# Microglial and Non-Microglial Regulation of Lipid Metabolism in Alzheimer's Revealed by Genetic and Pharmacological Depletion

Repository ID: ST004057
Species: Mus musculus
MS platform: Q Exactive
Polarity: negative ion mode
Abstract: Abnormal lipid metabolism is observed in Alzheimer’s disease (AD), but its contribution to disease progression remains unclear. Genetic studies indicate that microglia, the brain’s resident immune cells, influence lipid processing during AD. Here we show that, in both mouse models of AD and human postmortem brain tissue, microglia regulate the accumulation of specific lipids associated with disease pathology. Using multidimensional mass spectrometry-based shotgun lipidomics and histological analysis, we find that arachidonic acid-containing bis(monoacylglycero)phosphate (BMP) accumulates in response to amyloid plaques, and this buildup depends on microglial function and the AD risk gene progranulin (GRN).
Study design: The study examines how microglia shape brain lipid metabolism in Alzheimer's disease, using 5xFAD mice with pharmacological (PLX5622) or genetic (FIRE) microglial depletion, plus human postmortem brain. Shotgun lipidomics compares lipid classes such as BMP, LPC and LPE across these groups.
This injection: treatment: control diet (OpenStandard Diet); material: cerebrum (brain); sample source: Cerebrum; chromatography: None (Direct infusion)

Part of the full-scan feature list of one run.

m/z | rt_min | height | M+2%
812.443 | 2.86 | 2.9e4 | -
844.944 | 2.86 | 2.8e4 | -
614.960 | 2.86 | 2.8e4 | -
944.541 | 2.86 | 2.8e4 | -
567.272 | 2.86 | 2.7e4 | -
732.944 | 2.86 | 2.6e4 | -
911.557 | 2.86 | 2.4e4 | -
746.486 | 2.86 | 2.4e4 | -
729.455 | 2.86 | 2.4e4 | -
668.947 | 2.86 | 2.3e4 | -
632.950 | 2.86 | 2.3e4 | -
613.301 | 2.86 | 2.1e4 | -
975.919 | 2.87 | 7.1e4 | -
860.590 | 2.87 | 6.9e4 | -
699.494 | 2.87 | 6.9e4 | -
660.953 | 2.87 | 6.1e4 | -
834.485 | 2.87 | 5.8e4 | -
842.588 | 2.87 | 5.7e4 | -
678.402 | 2.87 | 5.6e4 | -
580.270 | 2.87 | 5.6e4 | -
854.495 | 2.87 | 5.6e4 | -
776.434 | 2.87 | 5.2e4 | -
721.335 | 2.87 | 4.8e4 | -
948.838 | 2.87 | 4.8e4 | -
927.934 | 2.87 | 4.7e4 | -
988.841 | 2.87 | 4.7e4 | -
602.452 | 2.87 | 4.6e4 | -
782.495 | 2.87 | 4.6e4 | -
578.068 | 2.87 | 4.5e4 | -
677.447 | 2.87 | 4.4e4 | -
784.547 | 2.87 | 4.4e4 | -
718.464 | 2.87 | 4.2e4 | -
657.948 | 2.87 | 4.2e4 | -
739.379 | 2.87 | 4.2e4 | -
993.923 | 2.87 | 4.2e4 | -
906.924 | 2.87 | 4.1e4 | -
751.435 | 2.87 | 4.0e4 | -
758.386 | 2.87 | 3.9e4 | -
795.441 | 2.87 | 3.9e4 | -
567.957 | 2.87 | 3.7e4 | -
821.515 | 2.87 | 3.6e4 | -
672.953 | 2.87 | 3.6e4 | -
734.469 | 2.87 | 3.5e4 | -
801.433 | 2.87 | 3.4e4 | -
710.970 | 2.87 | 3.3e4 | -
591.182 | 2.87 | 3.2e4 | -
966.917 | 2.87 | 3.1e4 | -
810.437 | 2.87 | 3.1e4 | -
676.441 | 2.87 | 3.1e4 | -
664.426 | 2.87 | 3.1e4 | -
568.450 | 2.87 | 3.0e4 | -
633.331 | 2.87 | 3.0e4 | -
874.935 | 2.87 | 3.0e4 | -
786.563 | 2.87 | 2.9e4 | -
758.531 | 2.87 | 2.8e4 | -
722.468 | 2.87 | 2.8e4 | -
892.642 | 2.87 | 2.5e4 | -
801.403 | 2.87 | 2.5e4 | -
917.485 | 2.87 | 2.5e4 | -
733.413 | 2.87 | 2.3e4 | -
872.940 | 2.87 | 2.2e4 | -
954.839 | 2.87 | 2.1e4 | -
727.001 | 2.90 | 6.4e4 | -
774.496 | 2.90 | 2.2e4 | -
740.007 | 2.90 | 2.1e4 | -
735.441 | 2.90 | 3.6e4 | -
784.484 | 2.90 | 3.6e4 | -
971.940 | 2.90 | 2.7e4 | -
874.605 | 2.90 | 2.5e4 | -
708.946 | 2.90 | 2.4e4 | -
744.951 | 2.90 | 2.4e4 | -
757.942 | 2.90 | 1.5e4 | -
694.954 | 2.91 | 4.6e4 | -
618.951 | 2.91 | 2.4e4 | -
701.439 | 2.91 | 2.2e4 | -
583.952 | 2.91 | 1.7e4 | -
685.515 | 2.91 | 1.7e4 | -
647.463 | 2.91 | 1.6e4 | -
557.954 | 2.91 | 1.6e4 | -
560.959 | 2.91 | 1.4e4 | -
909.423 | 2.93 | 2.7e4 | -
626.444 | 2.93 | 2.3e4 | -
812.539 | 2.97 | 5.5e4 | -
865.984 | 2.97 | 3.0e4 | -
765.524 | 2.97 | 2.6e4 | -
913.528 | 2.97 | 1.9e4 | -
712.986 | 2.97 | 3.9e4 | -
776.506 | 2.97 | 2.9e4 | -
706.956 | 2.97 | 2.2e4 | -
973.835 | 2.97 | 2.0e4 | -
916.924 | 2.97 | 2.0e4 | -
658.947 | 2.98 | 2.5e4 | -
568.450 | 2.98 | 2.3e4 | -
670.957 | 2.98 | 2.2e4 | -
890.930 | 2.99 | 5.5e4 | -
632.950 | 2.99 | 2.5e4 | -
732.944 | 2.99 | 2.4e4 | -
757.939 | 2.99 | 2.1e4 | -
871.948 | 2.99 | 2.0e4 | -
806.950 | 2.99 | 1.9e4 | -
552.455 | 2.99 | 1.7e4 | -
604.966 | 2.99 | 1.7e4 | -
575.955 | 3.00 | 4.6e4 | -
678.462 | 3.00 | 3.3e4 | -
791.939 | 3.00 | 3.1e4 | -
739.379 | 3.00 | 3.0e4 | -
693.945 | 3.00 | 2.5e4 | -
572.959 | 3.00 | 2.4e4 | -
644.958 | 3.00 | 2.3e4 | -
886.938 | 3.00 | 2.2e4 | -
707.945 | 3.00 | 1.7e4 | -
758.495 | 3.01 | 2.4e4 | -
796.986 | 3.01 | 1.7e4 | -
809.431 | 3.01 | 1.5e4 | -
727.545 | 3.02 | 4.4e4 | -
728.557 | 3.03 | 6.3e4 | -
844.604 | 3.03 | 4.4e4 | -
644.385 | 3.03 | 3.6e4 | -
711.436 | 3.03 | 3.2e4 | -
593.407 | 3.03 | 3.1e4 | -
643.949 | 3.03 | 2.7e4 | -
719.465 | 3.03 | 2.7e4 | -
754.573 | 3.03 | 2.6e4 | -
781.531 | 3.03 | 2.4e4 | -
743.540 | 3.03 | 2.3e4 | -
711.978 | 3.03 | 2.3e4 | -
771.475 | 3.03 | 2.3e4 | -
729.455 | 3.03 | 2.3e4 | -
944.541 | 3.03 | 2.2e4 | -
892.642 | 3.03 | 2.2e4 | -
973.548 | 3.08 | 2.4e4 | -
859.426 | 3.09 | 2.2e4 | -
883.924 | 3.10 | 4.7e4 | -
787.938 | 3.10 | 3.1e4 | -
801.433 | 3.10 | 2.4e4 | -
882.847 | 3.10 | 2.3e4 | -
917.486 | 3.10 | 2.2e4 | -
966.849 | 3.10 | 2.0e4 | -
651.405 | 3.10 | 2.0e4 | -
706.957 | 3.10 | 1.9e4 | -
677.447 | 3.10 | 1.9e4 | -
852.953 | 3.10 | 1.6e4 | -
850.521 | 3.11 | 2.5e4 | -
835.585 | 3.11 | 1.9e4 | -
732.434 | 3.11 | 1.6e4 | -
729.561 | 3.11 | 2.2e4 | -
568.955 | 3.12 | 6.0e4 | -
794.545 | 3.12 | 4.9e4 | -
606.962 | 3.12 | 4.8e4 | -
956.920 | 3.12 | 4.7e4 | -
950.921 | 3.12 | 4.6e4 | -
884.928 | 3.12 | 4.0e4 | -
787.438 | 3.12 | 3.9e4 | -
631.961 | 3.12 | 3.8e4 | -
838.539 | 3.12 | 3.7e4 | -
724.498 | 3.12 | 3.0e4 | -
976.421 | 3.12 | 2.9e4 | -
610.955 | 3.12 | 2.7e4 | -
851.429 | 3.12 | 2.6e4 | -
812.443 | 3.12 | 2.6e4 | -
682.946 | 3.12 | 2.4e4 | -
719.465 | 3.12 | 2.3e4 | -
834.564 | 3.12 | 2.3e4 | -
765.524 | 3.12 | 2.2e4 | -
850.548 | 3.12 | 2.2e4 | -
852.573 | 3.12 | 2.1e4 | -
681.958 | 3.12 | 2.0e4 | -
916.923 | 3.12 | 1.9e4 | -
668.444 | 3.13 | 5.1e4 | -
734.970 | 3.13 | 4.7e4 | -
762.999 | 3.13 | 3.7e4 | -
558.953 | 3.13 | 3.3e4 | -
722.511 | 3.13 | 3.2e4 | -
607.951 | 3.13 | 3.1e4 | -
704.405 | 3.13 | 3.0e4 | -
741.941 | 3.13 | 3.0e4 | -
924.933 | 3.13 | 3.0e4 | -
862.553 | 3.13 | 2.8e4 | -
720.954 | 3.13 | 2.7e4 | -
711.978 | 3.13 | 2.6e4 | -
810.437 | 3.13 | 2.6e4 | -
971.940 | 3.13 | 2.6e4 | -
599.954 | 3.13 | 2.6e4 | -
920.940 | 3.13 | 2.4e4 | -
707.944 | 3.13 | 2.3e4 | -
918.945 | 3.13 | 2.2e4 | -
639.958 | 3.13 | 2.1e4 | -
647.463 | 3.14 | 2.6e4 | -
922.918 | 3.15 | 2.9e4 | -
859.426 | 3.15 | 2.4e4 | -
788.940 | 3.15 | 2.1e4 | -
742.385 | 3.15 | 1.9e4 | -
572.959 | 3.15 | 1.8e4 | -
911.558 | 3.15 | 1.6e4 | -
936.838 | 3.16 | 1.8e4 | -
874.605 | 3.17 | 2.2e4 | -
812.533 | 3.18 | 4.6e4 | -
572.429 | 3.18 | 4.0e4 | -
659.548 | 3.18 | 2.6e4 | -
581.513 | 3.18 | 2.5e4 | -
